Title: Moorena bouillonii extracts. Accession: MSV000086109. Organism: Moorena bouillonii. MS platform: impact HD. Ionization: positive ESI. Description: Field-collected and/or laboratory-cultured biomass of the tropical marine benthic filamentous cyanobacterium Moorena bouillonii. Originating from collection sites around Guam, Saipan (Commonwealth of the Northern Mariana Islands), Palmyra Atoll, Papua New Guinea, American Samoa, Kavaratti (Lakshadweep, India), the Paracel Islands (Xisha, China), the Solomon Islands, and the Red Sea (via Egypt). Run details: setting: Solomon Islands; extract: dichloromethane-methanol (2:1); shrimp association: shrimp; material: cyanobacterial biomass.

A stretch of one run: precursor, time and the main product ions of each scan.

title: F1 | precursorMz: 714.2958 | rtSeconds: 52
Product m/z,intensity
411.2032,30
711.2170,42
714.2948,999
$$$$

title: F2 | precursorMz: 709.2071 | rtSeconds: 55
Product m/z,intensity
163.0498,23
410.2016,24
437.1880,147
438.1915,46
439.2001,21
541.2796,43
542.2812,29
584.2712,23
590.1863,24
633.1801,32
634.1805,140
635.1813,79
636.1783,112
637.1840,66
647.1921,37
649.1915,22
663.2123,292
664.2215,56
665.2200,147
666.2243,91
707.2075,999
709.2090,789
$$$$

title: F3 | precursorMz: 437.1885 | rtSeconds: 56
Product m/z,intensity
114.1034,17
133.0629,35
148.0890,446
149.0916,42
194.1001,34
195.1048,10
303.1072,24
437.1886,999
$$$$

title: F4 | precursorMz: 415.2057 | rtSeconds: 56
Product m/z,intensity
91.0235,43
107.0568,108
117.0424,39
119.0589,999
120.0628,92
133.0429,26
135.0556,103
310.1647,62
311.1635,46
412.2015,28
413.2011,29
$$$$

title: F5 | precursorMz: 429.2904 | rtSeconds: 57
Product m/z,intensity
107.0570,126
109.0731,129
111.0895,162
114.0634,72
119.0592,193
125.1067,70
128.0799,67
135.0564,157
135.0923,63
136.0369,39
139.0881,51
141.9700,43
142.0987,107
147.0944,43
149.1084,95
153.0731,50
153.1019,51
156.1138,65
158.0225,67
158.0949,59
170.1323,323
184.1496,308
185.1543,106
198.0370,57
198.1666,466
199.1717,66
205.1759,115
223.1889,101
244.0294,44
247.1005,44
254.2341,999
255.2352,143
308.1645,260
309.1626,55
310.1606,80
410.1956,70
$$$$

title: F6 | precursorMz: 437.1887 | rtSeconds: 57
Product m/z,intensity
114.0987,14
121.0381,11
133.0639,26
148.0889,332
149.0934,18
194.0994,29
259.0825,10
303.1112,53
325.1614,12
435.2053,13
437.1880,999
$$$$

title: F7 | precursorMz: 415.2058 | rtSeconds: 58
Product m/z,intensity
91.0233,44
107.0569,115
119.0585,999
120.0625,66
121.0724,21
133.0398,49
135.0559,170
136.0616,33
164.9639,26
310.1642,141
311.1641,65
412.1975,61
$$$$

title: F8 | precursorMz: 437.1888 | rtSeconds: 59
Product m/z,intensity
107.0553,13
109.0721,15
120.0588,11
140.0848,12
148.0883,161
149.0920,24
171.0394,13
182.0068,18
187.0929,11
189.9965,10
303.1086,16
437.1884,999
$$$$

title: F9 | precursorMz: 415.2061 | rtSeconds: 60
Product m/z,intensity
91.0238,42
103.0256,38
104.0322,30
107.0558,53
109.0765,41
117.0436,50
119.0588,999
120.0630,121
121.0773,32
135.0566,181
156.1171,39
310.1622,168
311.1658,136
312.1619,32
412.1949,46
413.2012,119
$$$$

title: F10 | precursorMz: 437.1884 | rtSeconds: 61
Product m/z,intensity
105.0392,46
126.0643,60
140.0827,48
148.0877,250
149.0921,56
171.9857,34
189.9971,35
194.0973,45
196.0267,59
200.0176,55
214.0375,41
256.1427,55
282.9754,35
303.1142,42
385.1326,37
437.1871,999
$$$$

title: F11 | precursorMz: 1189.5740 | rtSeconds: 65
Product m/z,intensity
252.1199,154
253.1237,47
254.1356,59
295.1703,45
321.1830,373
322.1837,71
323.1967,452
324.2012,79
325.2072,32
349.1785,369
350.1816,66
351.1935,999
352.1969,252
353.2008,45
406.2029,35
459.1592,53
600.3118,31
671.3825,55
699.3874,141
700.3781,51
762.3248,87
763.3312,45
779.3567,74
780.3509,51
807.3526,366
808.3549,179
809.3646,74
1058.4910,33
1129.5588,79
1130.5507,34
1157.5504,197
1158.5476,122
1159.5538,42
1161.5811,43
1162.5774,31
1189.5780,365
$$$$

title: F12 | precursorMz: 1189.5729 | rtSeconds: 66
Product m/z,intensity
195.0938,26
226.1391,40
252.1196,220
295.1632,31
321.1818,299
322.1848,54
323.1980,524
324.2008,87
349.1799,451
350.1823,99
351.1945,999
352.1978,206
431.1660,42
459.1664,48
556.2170,44
600.3149,28
671.3872,45
699.3863,111
700.3917,49
762.3296,51
779.3500,86
780.3595,39
807.3487,266
808.3492,183
809.3477,33
904.3818,26
1058.4818,31
1129.5558,44
1130.5643,31
1157.5437,202
1158.5508,120
1159.5411,56
1161.5822,69
1162.5848,47
1163.5963,30
1189.5720,314
$$$$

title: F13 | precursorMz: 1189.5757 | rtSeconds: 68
Product m/z,intensity
155.0584,38
226.1403,42
252.1199,123
254.1371,31
321.1834,344
322.1858,106
323.1971,489
324.2012,100
349.1782,419
350.1812,71
351.1937,999
352.1966,204
431.1719,39
459.1640,39
600.3177,44
601.3124,29
671.3885,47
672.3968,35
699.3848,112
700.3858,50
762.3268,79
763.3188,39
779.3542,88
780.3696,49
807.3481,256
808.3562,91
809.3565,34
904.3975,39
1129.5541,39
1130.5643,43
1157.5439,161
1158.5514,121
1159.5519,61
1161.5820,68
1162.5577,39
1189.5710,321
$$$$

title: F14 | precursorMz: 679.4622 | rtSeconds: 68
Product m/z,intensity
201.0485,18
514.2969,23
622.0349,26
676.3579,111
677.3679,21
679.4613,999
$$$$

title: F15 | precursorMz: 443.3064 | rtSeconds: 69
Product m/z,intensity
69.0364,42
83.0545,35
97.0708,38
107.0581,23
109.0729,42
111.0523,83
111.0890,86
114.0642,54
121.0758,29
123.0897,44
125.0706,46
125.1050,47
128.0804,129
139.0870,21
142.0989,113
149.1112,52
153.1052,69
156.1160,95
158.0249,41
163.1270,78
164.1308,26
167.1222,75
170.1331,57
181.1385,49
182.0068,23
184.1497,188
185.1513,27
198.1661,191
199.1694,22
200.0153,30
212.1839,254
213.1875,51
219.1946,55
237.2054,50
268.2503,999
269.2551,151
$$$$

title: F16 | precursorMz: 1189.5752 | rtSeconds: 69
Product m/z,intensity
195.0935,29
226.1377,30
252.1193,131
253.1242,51
254.1345,36
321.1816,423
322.1848,66
323.1973,630
324.2034,107
349.1788,503
350.1798,49
351.1943,999
352.1981,290
353.2053,40
431.1671,34
459.1649,45
600.3203,32
671.3879,69
699.3856,177
700.3835,44
762.3292,102
779.3508,121
780.3603,43
807.3530,270
808.3531,182
809.3521,46
904.3989,32
1058.4731,31
1129.5612,39
1130.5540,37
1157.5510,170
1158.5449,166
1159.5608,50
1161.5751,40
1162.5828,31
1189.5696,255
$$$$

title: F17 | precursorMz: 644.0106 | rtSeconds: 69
Product m/z,intensity
253.1169,173
277.0824,204
306.0829,283
519.2349,150
523.2310,159
525.2475,312
535.2225,150
538.2515,155
553.2437,462
554.2462,184
555.2258,249
565.2430,999
566.2516,310
567.2599,312
582.2790,207
583.2475,251
584.2587,788
585.2669,339
595.2510,913
597.2695,168
599.3192,211
609.2305,905
610.2351,440
626.2668,332
641.2416,180
642.2678,307
644.0060,563
$$$$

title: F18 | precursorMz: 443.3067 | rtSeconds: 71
Product m/z,intensity
83.0534,49
95.0533,26
97.0713,26
100.0825,29
107.0587,34
111.0523,46
111.0894,100
114.0645,50
123.0898,37
125.0704,27
125.1064,75
128.0806,116
135.0534,23
135.0907,24
140.0828,28
142.0992,176
149.1090,38
153.1037,51
156.1162,62
158.0233,38
163.1267,52
164.1301,33
167.1221,26
170.1317,50
181.1371,56
182.0057,34
184.1500,142
185.1561,23
198.1665,233
199.1686,22
212.1839,236
213.1859,24
219.1945,90
237.2046,93
268.2506,999
269.2531,216
$$$$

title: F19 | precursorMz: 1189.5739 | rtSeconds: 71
Product m/z,intensity
224.1242,25
252.1202,141
254.1331,24
295.1640,25
321.1831,251
322.1852,64
323.1984,478
324.2031,73
349.1791,320
350.1812,84
351.1938,999
352.1980,216
353.2028,26
459.1648,36
556.2188,25
600.3167,29
671.3862,57
699.3806,85
700.3901,53
762.3282,67
763.3420,30
779.3594,122
780.3484,39
807.3470,305
808.3544,134
809.3482,40
904.4030,24
1058.4719,26
1129.5540,37
1130.5616,36
1157.5488,178
1158.5549,97
1159.5609,30
1160.5555,26
1161.5842,55
1189.5796,198
$$$$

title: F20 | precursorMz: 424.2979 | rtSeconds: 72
Product m/z,intensity
114.0992,76
139.0144,65
157.0242,29
290.2331,999
291.2366,221
367.1087,28
392.2696,243
393.2771,58
422.2445,43
424.2989,348
$$$$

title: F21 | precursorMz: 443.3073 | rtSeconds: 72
Product m/z,intensity
83.0532,42
97.0715,44
107.0571,25
111.0518,52
111.0896,61
114.0652,26
121.0746,28
123.0895,29
125.0703,25
125.1062,44
128.0813,101
135.0940,21
142.0987,145
143.1022,24
149.1094,54
153.1039,32
156.1161,72
157.1186,20
158.0244,44
159.0439,21
163.1272,78
167.1212,64
170.1316,58
181.1402,54
184.1504,177
185.1527,37
198.1666,199
200.0205,26
212.1838,209
213.1908,41
219.1934,78
237.2045,48
268.2501,999
269.2545,225
270.2584,37
$$$$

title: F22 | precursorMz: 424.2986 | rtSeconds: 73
Product m/z,intensity
114.1004,184
130.9763,84
139.0145,81
290.2326,999
291.2386,251
295.1770,55
308.1719,64
323.2242,152
367.1088,107
392.2705,297
393.2744,69
424.2942,385
$$$$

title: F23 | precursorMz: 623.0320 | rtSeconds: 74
Product m/z,intensity
269.9244,45
287.9344,36
289.9316,56
291.9272,35
329.9490,39
331.9441,102
351.9524,80
353.9472,46
393.9641,209
413.9717,123
415.9670,108
455.9827,169
457.9814,48
475.9894,198
477.9859,331
478.9839,39
540.0041,896
541.0056,97
558.0159,285
559.0181,35
623.0320,999
$$$$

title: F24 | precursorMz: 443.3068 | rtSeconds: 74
Product m/z,intensity
83.0540,26
97.0702,44
111.0526,52
111.0880,55
114.0648,54
123.0883,30
125.1072,62
128.0826,81
135.0929,24
142.0984,152
146.0952,27
149.1083,46
153.1054,101
156.1160,81
158.0241,30
159.0394,24
163.1269,99
164.1335,26
167.1216,37
170.1341,35
181.1369,33
184.1514,166
198.1663,253
199.1730,23
212.1837,189
219.1940,61
226.2010,27
237.2053,71
268.2502,999
269.2537,274
$$$$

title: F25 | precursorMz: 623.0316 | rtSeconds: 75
Product m/z,intensity
287.9362,37
289.9315,68
329.9488,43
331.9450,118
333.9401,43
351.9509,81
353.9472,43
393.9645,207
395.9587,41
413.9700,125
415.9664,119
455.9838,175
457.9790,65
475.9897,213
477.9859,347
478.9842,39
540.0046,869
541.0067,93
558.0151,295
623.0320,999
$$$$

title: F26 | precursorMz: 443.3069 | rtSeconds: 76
Product m/z,intensity
69.0378,28
85.0702,33
97.0713,46
111.0517,46
111.0886,80
121.0739,40
123.0885,44
125.1063,29
128.0809,121
135.0959,39
142.0997,50
146.0930,29
156.1141,44
163.1266,97
167.1211,40
176.0365,26
181.1396,29
184.1500,131
185.1582,25
198.1664,246
199.1691,56
200.0174,25
212.1822,169
213.1874,45
219.1898,24
226.2010,23
237.2067,53
268.2498,999
269.2527,214
270.2547,33
339.1737,24
$$$$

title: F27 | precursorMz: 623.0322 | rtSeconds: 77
Product m/z,intensity
269.9245,45
287.9347,40
289.9317,77
290.9161,37
331.9449,107
333.9405,36
351.9523,79
353.9471,40
393.9641,216
395.9587,44
413.9715,133
415.9663,132
455.9826,180
457.9803,71
475.9904,207
477.9856,366
478.9857,38
540.0041,889
541.0063,105
558.0154,284
623.0313,999
$$$$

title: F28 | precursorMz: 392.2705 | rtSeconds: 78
Product m/z,intensity
95.0570,52
121.0036,57
149.0008,283
290.2338,999
291.2378,147
390.2500,90
392.2690,347
$$$$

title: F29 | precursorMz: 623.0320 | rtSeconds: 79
Product m/z,intensity
269.9237,45
287.9353,42
289.9308,66
290.9160,45
291.9276,41
329.9481,37
331.9438,117
333.9402,41
351.9514,91
353.9457,54
373.9566,42
393.9636,228
395.9611,36
413.9708,157
415.9672,134
455.9828,187
457.9772,65
475.9908,210
477.9859,393
540.0042,950
541.0073,94
558.0156,306
623.0319,999
$$$$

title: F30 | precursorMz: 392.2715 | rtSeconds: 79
Product m/z,intensity
109.0734,52
134.0703,57
148.9991,419
149.1084,76
150.0076,62
173.1105,52
290.2329,999
291.2381,191
392.2692,121
$$$$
